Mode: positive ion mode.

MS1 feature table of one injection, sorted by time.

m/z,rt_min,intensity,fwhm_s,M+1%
625.179,4.66,4.3e1,9,-
543.176,4.66,3.1e1,4,-
111.516,4.66,8.1e0,12,-
137.056,4.67,2.3e1,3,-
117.936,4.68,1.1e1,6,-
112.018,4.70,1.9e1,9,-
111.984,4.72,2.4e1,6,-
557.166,4.74,1.8e1,2,-
171.991,4.75,1.1e1,3,-
316.047,4.76,1.1e1,4,-
159.965,4.78,1.2e1,4,-
186.958,4.79,3.9e1,6,-
114.972,4.79,9.1e0,6,-
111.514,4.80,7.6e0,4,-
111.985,4.82,1.9e1,5,-
182.977,4.83,1.5e1,2,-
100.509,4.83,1.1e1,6,-
112.014,4.84,1.9e1,7,-
803.498,4.85,2.6e1,4,-
625.171,4.85,1.7e1,3,-
678.088,4.85,4.8e1,3,-
428.073,4.85,3.6e1,3,-
147.044,4.86,4.2e1,5,-
1625.318,4.86,2.5e1,4,-
171.996,4.86,1.2e1,8,-
816.199,4.86,1.2e1,4,-
785.165,4.87,2.6e1,4,-
165.059,4.87,1.5e1,4,-
1286.236,4.87,7.1e0,3,-
797.658,4.88,3.6e1,4,125
774.589,4.88,3.5e1,3,-
211.140,4.88,1.7e1,5,-
798.681,4.88,1.6e1,4,-
154.991,4.88,1.3e1,4,-
648.075,4.89,3.5e1,4,-
809.149,4.89,3.2e1,3,-
414.066,4.89,2.4e1,3,-
1597.303,4.89,2.0e1,3,-
869.636,4.89,7.4e0,2,-
413.066,4.90,3.5e1,4,-
827.136,4.90,3.1e1,3,-
649.080,4.90,3.1e1,5,-
158.010,4.91,2.3e1,5,-
341.141,4.91,7.1e0,4,-
595.167,4.92,3.8e1,6,-
509.127,4.92,3.7e1,3,-
115.963,4.92,1.5e1,8,-
154.985,4.92,1.2e1,4,-
171.993,4.93,1.2e1,6,-
596.161,4.93,1.0e1,5,-
467.236,4.93,9.1e0,3,-
301.066,4.94,3.4e1,4,-
110.019,4.94,2.2e1,3,-
114.972,4.94,1.4e1,4,-
169.976,4.94,1.4e1,6,-
130.005,4.94,1.0e1,4,-
321.055,4.95,1.2e1,5,-
112.518,4.95,7.3e0,3,-
143.040,4.96,9.6e0,3,-
128.955,4.96,5.1e1,3,-
141.960,4.96,5.0e1,69,-
516.156,4.96,4.6e1,3,-
112.018,4.96,2.6e1,6,-
567.172,4.96,2.0e1,3,-
143.969,4.96,8.1e0,6,-
111.987,4.98,2.7e1,5,-
495.131,4.98,1.5e1,4,-
347.076,4.99,4.8e1,3,-
186.958,4.99,4.3e1,13,-
355.117,4.99,3.0e1,3,-
145.924,5.00,8.1e0,4,-
126.963,5.00,8.1e0,5,-
671.185,5.01,5.2e1,5,-
115.967,5.01,1.9e1,8,-
139.027,5.01,7.1e0,2,-
145.930,5.03,1.3e1,7,-
569.311,5.04,3.6e1,2,-
209.153,5.04,2.6e1,4,-
510.227,5.04,2.1e1,3,-
102.017,5.04,1.5e1,7,-
159.969,5.05,1.4e1,7,-
371.195,5.05,1.3e1,3,-
701.167,5.06,1.8e1,2,-
115.963,5.06,1.4e1,7,-
139.999,5.06,8.3e0,4,-
114.963,5.06,6.1e0,2,-
594.262,5.07,3.1e1,8,-
493.127,5.07,2.4e1,4,-
655.183,5.07,4.1e1,3,-
589.188,5.08,2.4e1,3,-
110.016,5.08,1.4e1,4,-
169.974,5.09,1.5e1,6,-
241.886,5.10,9.1e0,4,-
442.236,5.12,2.2e1,4,-
112.019,5.12,1.8e1,4,-
795.112,5.13,7.1e0,4,-
102.090,5.13,6.1e0,4,-
111.987,5.14,2.1e1,4,-
787.189,5.15,2.6e1,4,-
130.009,5.15,1.7e1,5,-
552.253,5.15,1.7e1,4,-
100.509,5.15,1.6e1,4,-
787.201,5.16,2.6e1,4,-
156.967,5.16,1.1e1,5,-
187.961,5.16,6.1e0,4,-
393.198,5.17,1.4e1,4,-
145.931,5.20,1.4e1,4,-
158.003,5.22,3.2e1,10,-
143.961,5.22,9.1e0,5,-
111.985,5.23,3.3e1,4,-
159.962,5.23,1.1e1,7,-
131.965,5.23,8.1e0,4,-
139.985,5.23,1.5e1,5,-
143.034,5.24,6.1e0,3,-
111.518,5.25,8.1e0,10,-
158.007,5.26,2.7e1,5,-
105.035,5.26,2.2e1,4,-
169.979,5.26,1.5e1,8,-
114.972,5.26,1.0e1,5,-
117.951,5.28,7.1e0,4,-
139.025,5.28,6.1e0,7,-
1531.312,5.30,3.9e1,3,-
636.048,5.30,2.0e1,3,-
330.066,5.30,1.9e1,3,-
522.243,5.31,3.5e1,4,-
757.193,5.31,3.5e1,4,34
182.958,5.34,8.1e0,4,-
845.202,5.34,4.2e1,4,-
186.959,5.36,5.0e1,17,-
117.936,5.37,1.2e1,5,-
800.183,5.37,8.1e0,5,-
126.964,5.38,5.7e0,5,-
143.964,5.39,1.1e1,5,-
158.004,5.40,2.7e1,8,-
117.962,5.40,9.1e0,7,-
835.257,5.40,3.3e1,2,-
114.970,5.41,1.1e1,9,-
159.973,5.42,1.3e1,3,-
130.011,5.42,1.1e1,3,-
139.992,5.42,1.0e1,7,-
520.234,5.43,2.9e1,6,-
149.955,5.45,8.1e0,7,-
102.015,5.45,1.7e1,11,-
130.007,5.46,1.7e1,4,-
158.003,5.47,2.8e1,2,-
112.018,5.47,2.5e1,10,-
659.201,5.48,5.1e1,3,-
719.223,5.48,3.5e1,3,-
154.993,5.48,2.2e1,8,-
241.884,5.48,8.1e0,5,-
202.953,5.48,7.1e0,5,-
115.966,5.49,1.8e1,12,-
111.519,5.49,1.0e1,4,-
111.021,5.52,5.1e1,3,-
331.083,5.53,4.6e1,4,-
155.974,5.53,6.1e0,5,-
714.195,5.54,2.2e1,2,-
491.120,5.54,2.1e1,3,-
171.995,5.54,1.8e1,8,-
177.052,5.54,1.5e1,4,-
516.159,5.55,3.7e1,4,-
716.183,5.55,1.0e1,3,-
143.959,5.55,9.1e0,4,-
139.990,5.56,1.1e1,5,-
126.951,5.56,1.0e1,4,-
801.215,5.57,4.1e1,3,40
112.517,5.57,7.0e0,7,-
110.019,5.60,2.1e1,22,-
497.194,5.61,1.0e1,4,-
171.997,5.62,1.4e1,10,-
154.998,5.62,1.2e1,6,-
145.929,5.66,1.5e1,11,-
186.958,5.67,5.1e1,20,-
114.971,5.67,1.2e1,11,-
112.959,5.67,1.7e1,20,-
117.962,5.67,1.1e1,4,-
102.015,5.68,1.5e1,4,-
140.991,5.68,7.1e0,5,-
804.250,5.69,1.1e1,4,-
139.026,5.69,8.1e0,4,-
241.884,5.70,8.8e0,4,-
405.123,5.71,1.6e1,4,-
659.155,5.72,2.3e1,3,-
493.128,5.72,2.1e1,5,-
285.166,5.72,8.1e0,4,-
117.930,5.72,7.3e0,5,-
142.966,5.72,6.1e0,7,-
139.982,5.73,1.5e1,5,-
236.932,5.73,1.0e1,5,-
102.010,5.73,9.0e0,5,-
158.007,5.74,2.6e1,6,-
112.017,5.74,2.4e1,19,-
169.980,5.74,1.4e1,5,-
115.967,5.76,2.0e1,8,-
102.024,5.76,6.1e0,3,-
284.069,5.77,1.0e1,3,-
113.010,5.77,6.1e0,8,-
213.148,5.78,3.9e1,3,-
241.877,5.78,1.3e1,3,-
130.011,5.78,1.5e1,8,-
